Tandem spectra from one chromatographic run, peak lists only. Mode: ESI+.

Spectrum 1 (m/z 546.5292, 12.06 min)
# ProductMz, Relative
226.9448, 4741
247.2086, 3704
298.9120, 4075
315.1936, 4148
339.9560, 4148
366.8994, 5112
437.1855, 3777
442.2194, 3555
457.3539, 3481
546.5230, 10000

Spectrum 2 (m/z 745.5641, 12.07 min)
# ProductMz, Relative
135.0003, 4314
184.0936, 2275
217.0896, 2322
226.9541, 3508
255.9787, 2559
270.9816, 2891
363.2056, 2417
406.9631, 2322
568.4505, 2369
745.5594, 10000

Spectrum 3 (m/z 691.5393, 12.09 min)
# ProductMz, Relative
121.1029, 4482
216.9189, 10000
226.9510, 8877
227.0026, 4827
227.9626, 5000
285.2614, 4568
294.9412, 8794
341.3177, 5088
362.9197, 5171
691.5345, 7500

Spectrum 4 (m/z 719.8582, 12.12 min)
# ProductMz, Relative
226.9518, 10000
242.9284, 3799
379.9124, 6357
430.4910, 3877
430.9063, 4263
439.3967, 4031
449.2869, 3799
463.3627, 5659
566.4797, 3877
717.5362, 3877

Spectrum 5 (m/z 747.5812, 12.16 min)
# ProductMz, Relative
134.0843, 4780
184.0730, 8750
193.0769, 3457
226.9540, 8237
270.9720, 5293
301.2097, 3896
362.9259, 3604
409.4234, 3604
481.3656, 4192
747.5746, 10000

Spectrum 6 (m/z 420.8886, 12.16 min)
# ProductMz, Relative
158.9656, 2856
216.9187, 4443
226.9503, 3491
237.1524, 2487
260.7547, 2539
351.2062, 2434
357.1506, 2275
361.1688, 2328
419.1903, 2328
419.2735, 10000

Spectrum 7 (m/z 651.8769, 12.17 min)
# ProductMz, Relative
143.0336, 1760
158.9654, 2571
226.9512, 10000
243.9402, 2289
329.2559, 1725
382.1447, 1796
518.4928, 2571
583.3176, 1725
616.6248, 2042
649.5191, 2605

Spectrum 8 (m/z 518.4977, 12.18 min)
# ProductMz, Relative
121.1227, 2544
188.9921, 2947
213.0120, 2312
226.9519, 2485
239.1293, 2659
264.2675, 2600
277.1735, 2312
280.2616, 3757
460.9210, 2428
518.4941, 10000

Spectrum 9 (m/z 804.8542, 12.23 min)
# ProductMz, Relative
226.9492, 8569
311.9252, 3684
362.9226, 4963
430.9093, 10000
568.6353, 3984
634.8716, 5488
702.8452, 4661
715.7784, 4360
737.6052, 3533
801.6962, 4211

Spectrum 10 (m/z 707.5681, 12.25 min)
# ProductMz, Relative
214.0145, 1635
226.9511, 6064
430.9153, 2410
484.9725, 1663
510.5688, 1772
556.5011, 2050
584.4951, 1578
644.5859, 3074
705.5624, 2410
707.5601, 10000

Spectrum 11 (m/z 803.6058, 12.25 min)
# ProductMz, Relative
175.1383, 2683
184.0698, 5952
189.0411, 2830
226.9485, 10000
243.1380, 2683
311.0228, 3367
430.9120, 3901
498.9012, 3804
640.5491, 5513
801.6703, 2585

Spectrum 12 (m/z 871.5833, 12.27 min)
# ProductMz, Relative
158.9626, 6616
226.9471, 5791
227.9568, 4060
303.2363, 3909
330.2567, 4136
362.9254, 4963
430.9168, 10000
431.9268, 4512
836.4421, 4360
871.5724, 9175

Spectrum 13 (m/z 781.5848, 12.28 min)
# ProductMz, Relative
137.1720, 3770
158.9645, 4426
226.9466, 8115
362.1943, 4509
379.2815, 4016
405.3047, 5244
537.1915, 4426
644.5911, 10000
645.5912, 8936
781.5747, 7622

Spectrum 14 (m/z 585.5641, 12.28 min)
# ProductMz, Relative
107.9644, 2500
135.0050, 2866
158.9584, 2744
165.0924, 3171
226.9530, 10000
242.9367, 2683
385.2737, 3901
518.4905, 4695
583.5316, 4023
585.5595, 9390

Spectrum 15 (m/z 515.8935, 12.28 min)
# ProductMz, Relative
158.9674, 10000
181.9846, 3979
243.9422, 7529
301.8871, 5269
403.3055, 3979
440.1932, 3979
452.9452, 4302
453.0679, 4302
513.2328, 5913
514.2088, 6987

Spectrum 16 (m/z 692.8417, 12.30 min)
# ProductMz, Relative
154.1478, 1765
216.9190, 1838
218.9206, 3198
226.9510, 10000
326.2671, 1729
352.8935, 3162
366.9123, 1948
424.9944, 2316
522.5538, 1948
539.5989, 3308

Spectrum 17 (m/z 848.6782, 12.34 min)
# ProductMz, Relative
175.1478, 4375
226.9540, 10000
253.1916, 3572
265.1894, 3081
267.2118, 3081
344.2470, 4509
440.3387, 3840
500.3742, 6118
845.6119, 9375
846.6099, 7544

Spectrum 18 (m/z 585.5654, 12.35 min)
# ProductMz, Relative
107.9666, 2544
144.9168, 2602
158.9663, 2832
208.9360, 2660
226.9500, 10000
243.9344, 2832
267.1211, 2832
304.1586, 2660
554.3511, 2716
583.4656, 4972

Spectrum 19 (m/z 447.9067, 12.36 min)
# ProductMz, Relative
158.9651, 10000
160.9735, 5595
174.9387, 6190
178.9921, 5238
179.0134, 6071
216.7822, 6071
231.1028, 5714
387.2754, 5357
446.2577, 4881
446.3628, 5476

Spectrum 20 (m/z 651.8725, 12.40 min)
# ProductMz, Relative
90.9801, 3108
158.9684, 2837
175.0303, 2703
216.9192, 3647
226.9475, 10000
243.9440, 9258
311.2938, 2771
342.2034, 2703
356.3689, 2905
434.8846, 3108

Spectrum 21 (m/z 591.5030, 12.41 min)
# ProductMz, Relative
64.8861, 7694
135.0002, 7384
153.0608, 10000
179.0719, 6614
259.1417, 7539
330.3250, 6463
444.7363, 6769
463.2507, 8460
588.0347, 7229
588.5074, 6463

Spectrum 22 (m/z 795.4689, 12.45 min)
# ProductMz, Relative
137.1349, 931
158.9641, 8979
164.0083, 1241
184.0679, 931
226.9495, 10000
227.9570, 1042
389.2978, 975
420.8969, 998
468.2911, 953
570.8579, 1042

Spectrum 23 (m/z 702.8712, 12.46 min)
# ProductMz, Relative
158.9627, 2847
226.9501, 10000
294.9344, 928
362.9259, 5674
430.9158, 1289
530.5284, 1100
564.5019, 912
571.5080, 818
699.5657, 1100
700.6364, 1195

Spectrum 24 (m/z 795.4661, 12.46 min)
# ProductMz, Relative
90.9779, 1686
109.0998, 1169
158.9621, 8696
159.9704, 1035
226.9514, 10000
227.9543, 977
228.9557, 977
498.9302, 1035
706.7609, 939
791.6319, 939

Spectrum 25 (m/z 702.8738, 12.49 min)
# ProductMz, Relative
168.1088, 693
226.9502, 10000
227.9503, 951
294.9410, 1510
362.9248, 2494
430.9188, 615
551.4930, 649
591.4915, 739
592.4900, 649
699.6317, 928

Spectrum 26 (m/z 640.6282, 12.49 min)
# ProductMz, Relative
200.9662, 3154
271.1338, 2856
311.2952, 3215
367.3071, 3035
599.4794, 3333
600.4849, 5713
601.4846, 3750
602.5009, 4465
638.5511, 2976
640.6241, 10000

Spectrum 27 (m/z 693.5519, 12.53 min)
# ProductMz, Relative
125.0944, 2500
158.9658, 2598
216.9239, 2695
226.9498, 5933
352.9487, 3481
403.8676, 2793
430.9104, 2793
691.3979, 2500
691.5738, 3088
693.5439, 10000

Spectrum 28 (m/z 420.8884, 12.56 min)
# ProductMz, Relative
100.0767, 5308
158.9694, 4695
221.0721, 4387
226.9551, 4285
275.1534, 4185
303.1559, 5815
314.0569, 4795
418.1457, 4490
419.2009, 6123
419.3169, 10000

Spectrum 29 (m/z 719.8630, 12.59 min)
# ProductMz, Relative
158.9662, 4727
175.1201, 4910
215.1452, 4546
226.9538, 10000
242.9326, 5093
243.9345, 4272
362.9330, 4182
369.3457, 4363
399.9415, 4092
717.0087, 4182

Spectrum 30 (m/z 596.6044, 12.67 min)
# ProductMz, Relative
127.0733, 925
151.0227, 1103
216.9193, 1174
226.9476, 4021
227.9579, 943
311.2956, 2937
312.3235, 10000
313.3265, 1993
593.1242, 1050
596.5972, 9038

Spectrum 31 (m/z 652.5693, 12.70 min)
# ProductMz, Relative
158.9682, 2114
176.0581, 2556
226.9503, 10000
243.9387, 5771
325.0647, 2732
473.9150, 2026
538.5191, 2291
587.8416, 2246
611.4871, 2158
652.5624, 5684

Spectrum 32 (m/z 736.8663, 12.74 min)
# ProductMz, Relative
158.9677, 3733
226.9487, 10000
362.9240, 4788
415.6939, 3943
430.9088, 7183
498.8936, 4436
566.8884, 3872
601.1984, 5703
733.5234, 5283
734.5192, 5425

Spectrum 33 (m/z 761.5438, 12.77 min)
# ProductMz, Relative
158.9595, 5439
185.0756, 3062
216.9185, 3625
226.9520, 4187
399.3379, 2937
502.9025, 3313
693.5499, 10000
694.5595, 4375
758.6273, 3188
759.5707, 6626

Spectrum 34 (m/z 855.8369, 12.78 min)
# ProductMz, Relative
158.9653, 3601
226.9492, 10000
263.1344, 3142
284.3057, 2686
362.9217, 8569
378.9023, 2856
430.2896, 3887
430.9058, 2800
517.1005, 2915
851.8732, 2915

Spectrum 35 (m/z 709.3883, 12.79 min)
# ProductMz, Relative
162.9429, 5586
164.0050, 7744
226.9495, 10000
347.2159, 7256
399.2465, 5688
411.3266, 5786
440.1567, 4902
556.5148, 9019
584.4393, 5391
709.3779, 9805

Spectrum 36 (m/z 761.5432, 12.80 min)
# ProductMz, Relative
184.0703, 1562
420.8925, 1632
430.9118, 2881
578.5735, 1528
603.4791, 1736
693.5432, 10000
694.5406, 6006
757.6361, 1528
759.0164, 1736
759.5804, 2396

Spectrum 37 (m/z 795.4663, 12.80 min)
# ProductMz, Relative
158.9627, 2225
226.9513, 10000
229.1420, 1361
362.9276, 1649
430.9087, 1702
452.7853, 1388
711.3624, 2095
740.6027, 1439
748.2870, 1309
755.3549, 1649

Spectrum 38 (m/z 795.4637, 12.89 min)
# ProductMz, Relative
168.0702, 2250
226.9508, 10000
291.2012, 2500
362.9258, 2150
363.9376, 2100
431.9074, 2350
434.9260, 2600
498.9148, 2549
726.4875, 2500
793.5123, 2849

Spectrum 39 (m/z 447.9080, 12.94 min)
# ProductMz, Relative
178.9863, 7015
180.9824, 8945
226.9518, 7894
242.9272, 7894
267.1203, 9121
313.1382, 7719
348.1235, 10000
387.2162, 7894
445.2484, 7543
445.3484, 7191

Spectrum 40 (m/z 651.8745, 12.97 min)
# ProductMz, Relative
165.0544, 2094
175.9584, 2008
196.0432, 2008
226.9513, 10000
243.9411, 4272
283.2669, 1880
376.1584, 3462
421.7425, 2222
615.8842, 1880
649.5312, 2563

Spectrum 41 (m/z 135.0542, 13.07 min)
# ProductMz, Relative
47.0632, 2098
63.9475, 1482
75.9758, 1893
104.0431, 1852
105.0599, 2881
106.0629, 2140
120.0817, 5103
121.0875, 10000
122.0837, 2263

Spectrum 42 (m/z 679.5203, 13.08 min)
# ProductMz, Relative
144.0159, 3145
158.9783, 3662
162.0259, 5068
226.9527, 6572
242.9282, 4414
270.9786, 2864
541.4805, 2676
542.4838, 10000
558.4778, 4319
677.5624, 2771

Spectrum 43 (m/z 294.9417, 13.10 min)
# ProductMz, Relative
90.9740, 10000
111.9687, 696
160.1364, 3652
162.9881, 2957
176.9936, 2610
199.8763, 2522
228.0346, 696

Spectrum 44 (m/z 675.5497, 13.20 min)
# ProductMz, Relative
162.0272, 1119
174.9415, 1110
226.9505, 1506
264.2706, 1788
362.9209, 1709
502.4965, 4705
503.5021, 2043
520.5068, 10000
521.5118, 5083
558.4834, 978

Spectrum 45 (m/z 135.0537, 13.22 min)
# ProductMz, Relative
93.0558, 3555
120.0834, 2727
120.0985, 3884
121.0883, 10000

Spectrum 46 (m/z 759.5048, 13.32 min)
# ProductMz, Relative
184.0712, 8896
239.2742, 1810
279.2606, 1993
369.3230, 1932
475.2453, 1902
577.5541, 4387
578.5613, 2239
674.4360, 1810
713.4882, 10000
714.4926, 3835

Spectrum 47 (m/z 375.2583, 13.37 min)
# ProductMz, Relative
262.9114, 9531
264.8953, 8594
290.9028, 9219
305.8501, 9219
307.1942, 8750
316.0100, 9688
316.8831, 8594
322.9137, 10000
352.2703, 9375
354.2590, 9375

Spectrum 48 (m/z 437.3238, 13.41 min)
# ProductMz, Relative
178.2079, 5532
260.9126, 4951
330.8392, 4563
333.2094, 5342
336.8974, 4272
370.8826, 5146
378.8664, 10000
390.7314, 4370
394.2298, 4951
415.8604, 7959

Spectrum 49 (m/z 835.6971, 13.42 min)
# ProductMz, Relative
108.1030, 2146
127.0019, 1801
184.0722, 10000
201.0313, 1954
394.4161, 1801
676.6949, 1609
706.7245, 1532
789.4635, 1571
833.6437, 2299
835.6971, 2222

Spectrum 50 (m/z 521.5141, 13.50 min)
# ProductMz, Relative
158.1969, 4614
223.2130, 4614
365.9818, 4395
404.4647, 5933
421.8070, 7910
442.4919, 10000
451.4774, 4614
482.8160, 5493
498.4872, 4504
516.1093, 6265

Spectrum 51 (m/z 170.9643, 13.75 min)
# ProductMz, Relative
97.0147, 4956
102.9868, 4866
109.0833, 4504
116.9301, 10000
116.9951, 4414
130.0095, 5405
133.9785, 5317
134.9549, 5854
148.0194, 4414
163.9750, 5137

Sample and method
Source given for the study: Bryozoan and Tunicates
Acquired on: maXis
Study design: Extracts of bryozoan and tunicate invertebrates from a reef were profiled by UPLC-MS/MS for molecular networking.
Preparation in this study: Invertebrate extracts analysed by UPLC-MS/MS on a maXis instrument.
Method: UPLC-MS/MS, maXis
Material: invertebrate extract (bryozoan or tunicate)
Dataset: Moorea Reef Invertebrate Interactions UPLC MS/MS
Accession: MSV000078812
